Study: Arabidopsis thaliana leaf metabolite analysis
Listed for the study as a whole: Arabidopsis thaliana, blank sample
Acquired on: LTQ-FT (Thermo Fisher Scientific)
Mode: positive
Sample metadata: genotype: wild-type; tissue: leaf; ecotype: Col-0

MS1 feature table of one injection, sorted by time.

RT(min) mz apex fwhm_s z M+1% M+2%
51.12 825.476 1.3e6 16 1 51 14
51.12 820.521 5.1e5 11 1 49 11
51.12 641.441 2.1e5 12 1 40 -
51.12 803.494 1.2e5 14 1 55 -
51.13 877.418 7.4e4 14 - - -
51.13 822.468 6.3e4 13 2 112 -
51.13 421.224 5.9e4 18 - - -
51.13 1411.767 5.6e4 14 1 91 43
51.14 309.998 1.7e5 8 - - -
51.14 378.035 1.1e5 84 - - -
51.21 841.450 2.9e5 12 1 51 -
51.24 235.181 2.2e5 20 - - -
51.31 1139.652 1.1e5 15 - - -
51.34 235.181 2.2e5 9 1 14 -
51.36 308.001 9.0e4 4 - - -
51.37 1140.655 7.5e4 15 - - -
51.45 609.281 5.0e5 162 - - -
51.45 235.181 2.4e5 5 1 17 -
51.45 308.001 1.7e5 90 - - -
51.52 235.181 2.1e5 25 1 14 -
51.75 376.039 7.3e4 4 - - -
51.79 311.995 5.2e4 97 - - -
51.85 852.547 5.5e4 11 - - -
51.85 885.497 5.2e4 13 1 64 -
51.87 873.476 6.5e4 9 1 54 -
51.88 857.502 4.1e5 14 1 53 15
51.92 235.181 2.1e5 11 - - -
51.96 889.492 6.8e4 17 1 51 -
52.28 235.181 2.2e5 17 1 19 -
52.34 1081.610 5.5e4 126 - - -
52.35 885.497 3.5e5 13 1 54 15
52.40 857.502 1.9e5 15 1 52 12
52.46 235.181 2.1e5 15 - - -
52.51 309.999 1.0e5 9 - - -
52.72 235.181 1.9e5 9 - - -
52.73 309.998 1.2e5 17 - - -
52.84 235.181 2.0e5 10 1 18 -
52.90 309.998 1.1e5 5 - - -
53.02 235.181 2.1e5 16 1 14 -
53.11 857.502 5.0e4 13 1 54 -
53.26 235.180 1.9e5 13 1 18 -
53.30 235.181 1.8e5 5 1 19 -
53.33 309.998 1.0e5 5 - - -
53.39 917.523 5.8e4 11 1 53 -
53.49 1123.678 1.3e6 200 - - -
53.49 235.181 2.2e5 13 - - -
53.49 308.001 1.2e5 16 - - -
53.49 309.998 1.2e5 6 - - -
53.63 857.502 1.2e5 15 1 49 -
53.66 235.181 1.9e5 4 - - -
53.74 235.180 2.0e5 7 - - -
53.74 309.998 1.2e5 16 1 19 -
53.74 378.035 8.9e4 48 - - -
53.84 309.998 1.3e5 5 - - -
53.86 235.181 2.0e5 20 1 18 -
54.06 309.998 1.3e5 13 - - -
54.13 235.181 2.1e5 21 - - -
54.18 308.002 7.8e4 4 - - -
54.24 308.001 1.0e5 8 - - -
54.25 309.998 1.2e5 17 - - -
54.34 235.181 1.9e5 3 1 16 -
54.47 1121.641 5.8e4 43 - - -
54.48 308.002 9.2e4 5 - - -
54.50 235.181 1.5e5 4 - - -
54.57 235.181 2.2e5 20 1 4 -
54.57 635.392 1.1e5 11 1 49 -
54.69 235.181 1.5e5 4 - - -
54.71 308.001 7.7e4 3 - - -
54.71 771.502 6.0e4 35 - - -
54.79 235.180 1.8e5 16 - - -
54.85 308.001 8.5e4 4 - - -
54.97 235.181 1.6e5 5 1 19 -
54.98 1123.624 7.8e4 38 1 70 24
54.98 1126.688 7.4e4 39 - - -
54.98 1139.653 6.9e4 10 1 79 27
55.06 607.265 1.6e5 4 1 34 -
55.06 308.001 1.1e5 4 1 3 -
55.06 1101.698 5.1e4 8 1 62 23
55.09 308.002 5.2e4 6 1 5 -
55.30 607.266 6.2e4 5 1 26 -
55.62 1139.652 2.9e5 11 1 65 26
55.62 1123.679 1.2e5 9 1 73 25
55.62 308.000 6.1e4 7 - - -
55.68 1101.696 1.6e5 16 1 70 -
55.68 309.998 9.5e4 5 1 13 31
55.68 308.001 8.9e4 22 - - -
55.71 309.999 6.8e4 5 - - -
55.71 308.003 6.3e4 6 - - -
55.80 309.998 7.1e4 6 - - -
55.97 309.998 6.6e4 8 - - -
56.05 309.999 7.1e4 11 - - -
56.22 309.998 6.2e4 7 - - -
56.31 308.001 5.6e4 4 - - -
56.36 308.001 7.6e4 21 1 15 -
56.73 308.002 8.6e4 8 - - -
